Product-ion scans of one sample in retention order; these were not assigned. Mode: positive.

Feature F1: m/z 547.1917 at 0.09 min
data = [(338.105, 18), (337.102, 100), (233.075, 14)]

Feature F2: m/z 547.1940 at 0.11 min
data = [(338.109, 18), (337.103, 100), (233.078, 12)]

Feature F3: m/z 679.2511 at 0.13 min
data = [(367.143, 5), (366.137, 18), (365.133, 100), (338.105, 12), (337.102, 47)]

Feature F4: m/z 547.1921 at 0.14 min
data = [(338.107, 15), (337.102, 100), (233.076, 12)]

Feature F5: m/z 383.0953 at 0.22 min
data = [(333.247, 7), (227.056, 8), (225.056, 11), (215.021, 7), (201.040, 4), (200.047, 5), (199.042, 34), (181.029, 8), (163.021, 6), (150.060, 4), (149.056, 100), (105.029, 53)]

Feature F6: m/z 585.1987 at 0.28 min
data = [(585.198, 100), (465.147, 1), (423.143, 4), (407.135, 2), (406.135, 2), (405.134, 17), (365.105, 2), (337.080, 3), (259.048, 2), (243.080, 2), (232.076, 1), (213.033, 1)]

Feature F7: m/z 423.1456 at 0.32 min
data = [(423.146, 100), (405.134, 11), (363.123, 11), (296.132, 2), (243.078, 3), (215.038, 2), (203.046, 3), (202.045, 2), (201.061, 2), (197.010, 3), (163.025, 2), (147.040, 3), (121.061, 7)]

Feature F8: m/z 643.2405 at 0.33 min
data = [(643.240, 100), (423.147, 20), (366.067, 4), (334.999, 4), (321.100, 4), (203.050, 4), (121.059, 3)]

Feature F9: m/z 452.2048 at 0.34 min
data = [(138.088, 11), (122.065, 13), (121.060, 100)]

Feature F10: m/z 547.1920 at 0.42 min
data = [(338.107, 29), (337.101, 100), (233.076, 15)]

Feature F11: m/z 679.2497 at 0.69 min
data = [(366.137, 21), (365.134, 100), (338.105, 8), (337.102, 45)]

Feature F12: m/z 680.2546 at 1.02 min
data = [(367.143, 4), (366.137, 30), (365.134, 100), (338.107, 13), (337.103, 53)]

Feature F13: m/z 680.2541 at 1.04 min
data = [(366.137, 24), (365.134, 100), (338.107, 8), (337.104, 51)]

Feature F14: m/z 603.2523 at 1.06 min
data = [(496.960, 5), (471.149, 7), (450.062, 5), (448.118, 5), (420.390, 5), (371.083, 6), (366.138, 14), (365.132, 100), (364.944, 7), (348.841, 10), (345.242, 8), (298.941, 7), (284.925, 7), (263.117, 7), (262.108, 6), (261.109, 28), (243.112, 10), (236.982, 7), (225.049, 8), (221.099, 7), (176.008, 5), (149.059, 7)]

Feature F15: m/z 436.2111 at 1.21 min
data = [(407.050, 5), (360.095, 8), (359.266, 7), (355.109, 5), (341.254, 7), (338.107, 22), (337.100, 24), (333.250, 6), (330.102, 6), (322.958, 8), (313.071, 5), (279.069, 6), (261.099, 6), (255.147, 5), (200.829, 7), (173.070, 4), (157.079, 7), (149.059, 5), (139.884, 8), (135.059, 6), (122.092, 37), (105.066, 100), (105.026, 6), (93.066, 9)]

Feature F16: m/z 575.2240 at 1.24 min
data = [(440.065, 5), (433.006, 5), (376.992, 4), (366.132, 16), (366.089, 4), (365.135, 84), (358.785, 5), (338.104, 16), (337.100, 100), (262.109, 7), (261.105, 29), (243.102, 5), (233.078, 11), (210.033, 5), (145.023, 6)]

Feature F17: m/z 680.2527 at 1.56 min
data = [(367.141, 5), (366.138, 24), (365.134, 100), (338.103, 8), (337.102, 53)]

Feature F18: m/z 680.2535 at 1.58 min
data = [(366.137, 22), (365.135, 100), (338.107, 16), (337.103, 49)]

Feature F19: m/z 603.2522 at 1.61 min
data = [(460.740, 5), (455.908, 9), (429.256, 9), (383.093, 7), (367.133, 6), (366.137, 13), (365.136, 100), (365.094, 9), (339.032, 9), (337.107, 12), (337.038, 11), (333.028, 6), (319.007, 6), (304.829, 8), (273.083, 7), (263.116, 6), (261.117, 8), (256.928, 8), (234.873, 6), (228.046, 7), (226.889, 7), (203.089, 5), (194.928, 6), (185.074, 7), (181.082, 9), (143.065, 16), (127.033, 11), (101.052, 7)]

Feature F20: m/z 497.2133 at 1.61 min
data = [(432.900, 4), (415.115, 4), (371.412, 5), (365.140, 11), (357.079, 5), (353.248, 4), (350.916, 5), (339.216, 4), (338.109, 20), (337.104, 100), (333.250, 5), (318.107, 4), (278.860, 5), (265.944, 4), (241.036, 4), (235.046, 5), (233.031, 5), (157.008, 6), (136.098, 4), (105.030, 4)]

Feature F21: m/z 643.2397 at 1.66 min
data = [(643.236, 100), (583.214, 8), (571.059, 5), (535.691, 5), (489.094, 4), (488.912, 5), (484.997, 6), (481.198, 6), (426.155, 5), (423.086, 5), (409.148, 4), (389.117, 6), (376.807, 6), (365.140, 6), (345.070, 8), (344.963, 5), (337.105, 8), (325.197, 10), (318.930, 4), (315.118, 13), (311.047, 4), (298.822, 4), (278.059, 5), (149.055, 32), (145.069, 7)]

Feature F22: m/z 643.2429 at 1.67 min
data = [(643.238, 100), (585.224, 3), (582.719, 4), (564.989, 4), (523.204, 4), (523.161, 4), (501.271, 3), (500.095, 5), (490.919, 5), (483.114, 4), (481.172, 6), (478.951, 4), (472.986, 3), (465.297, 3), (430.106, 3), (423.164, 4), (412.004, 5), (407.067, 3), (406.071, 6), (398.950, 3), (392.092, 3), (384.997, 4), (344.027, 3), (338.103, 8), (337.113, 8), (334.988, 3), (327.201, 3), (325.909, 4), (315.113, 8), (306.087, 5), (289.252, 3), (251.078, 3), (183.093, 5), (150.061, 4), (149.057, 46), (143.108, 3)]

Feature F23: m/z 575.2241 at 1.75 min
data = [(366.133, 17), (365.886, 4), (365.132, 82), (339.107, 5), (338.102, 15), (337.104, 100), (321.116, 6), (317.034, 4), (298.138, 4), (261.104, 29), (233.081, 10)]

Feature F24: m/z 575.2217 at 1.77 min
data = [(477.910, 6), (450.859, 5), (415.976, 5), (376.826, 5), (366.140, 35), (365.133, 100), (364.096, 5), (338.108, 19), (337.205, 5), (337.102, 95), (279.937, 5), (262.109, 4), (261.106, 51), (234.076, 4), (233.075, 5)]

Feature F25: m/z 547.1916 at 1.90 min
data = [(338.103, 26), (337.102, 100), (233.074, 15)]

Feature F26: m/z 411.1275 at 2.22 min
data = [(411.123, 15), (399.068, 13), (336.989, 13), (331.213, 23), (315.036, 34), (311.188, 13), (305.220, 23), (297.030, 21), (289.092, 21), (287.134, 13), (287.038, 14), (281.048, 17), (267.082, 15), (251.120, 13), (251.086, 17), (249.144, 20), (249.061, 17), (239.068, 19), (235.081, 16), (233.073, 17), (233.030, 14), (230.986, 14), (217.076, 13), (215.017, 31), (205.081, 13), (199.033, 21), (184.101, 14), (183.094, 60), (181.032, 22), (163.070, 16), (149.056, 82), (147.108, 15), (125.092, 38), (116.025, 13), (105.030, 100), (100.071, 21)]

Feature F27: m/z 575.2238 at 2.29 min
data = [(553.280, 4), (483.113, 5), (470.809, 5), (438.980, 5), (419.985, 4), (411.125, 5), (370.087, 5), (367.141, 5), (366.136, 14), (365.134, 86), (360.906, 4), (360.014, 6), (354.237, 6), (339.115, 5), (338.105, 14), (337.103, 100), (318.049, 4), (308.155, 4), (304.865, 4), (300.097, 6), (280.087, 6), (261.105, 40), (256.865, 6), (197.059, 4)]

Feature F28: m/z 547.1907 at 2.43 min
data = [(338.106, 27), (337.102, 100), (233.073, 11)]

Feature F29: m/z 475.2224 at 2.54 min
data = [(416.189, 6), (377.136, 8), (366.989, 6), (352.122, 5), (337.092, 6), (330.109, 9), (322.095, 10), (315.074, 5), (312.951, 5), (300.986, 8), (300.068, 5), (295.043, 9), (287.085, 5), (283.116, 6), (282.066, 9), (247.063, 6), (237.121, 6), (234.036, 7), (216.021, 7), (214.084, 6), (208.060, 8), (203.061, 7), (202.025, 6), (201.030, 8), (187.078, 6), (183.094, 7), (164.916, 6), (150.069, 6), (149.054, 24), (145.081, 11), (144.076, 100), (141.092, 6), (138.049, 9), (117.072, 6), (111.040, 8)]

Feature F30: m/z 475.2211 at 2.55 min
data = [(473.315, 5), (436.811, 5), (410.815, 7), (374.213, 5), (342.069, 5), (331.200, 5), (315.139, 5), (289.998, 5), (269.030, 8), (267.119, 6), (265.139, 6), (262.112, 6), (261.117, 7), (251.101, 6), (251.064, 5), (238.097, 5), (234.077, 14), (233.073, 5), (215.099, 5), (205.034, 6), (194.013, 8), (180.062, 11), (171.074, 6), (163.021, 6), (158.029, 7), (157.999, 7), (145.081, 7), (144.077, 100), (130.080, 6), (118.064, 5), (105.032, 7), (86.094, 9)]

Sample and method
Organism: Homo sapiens
Acquired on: maXis
Study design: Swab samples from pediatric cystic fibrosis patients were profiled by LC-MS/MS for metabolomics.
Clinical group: pediatric cystic fibrosis
Method: maXis LC-MS/MS
Dataset: Pediatric CF samples
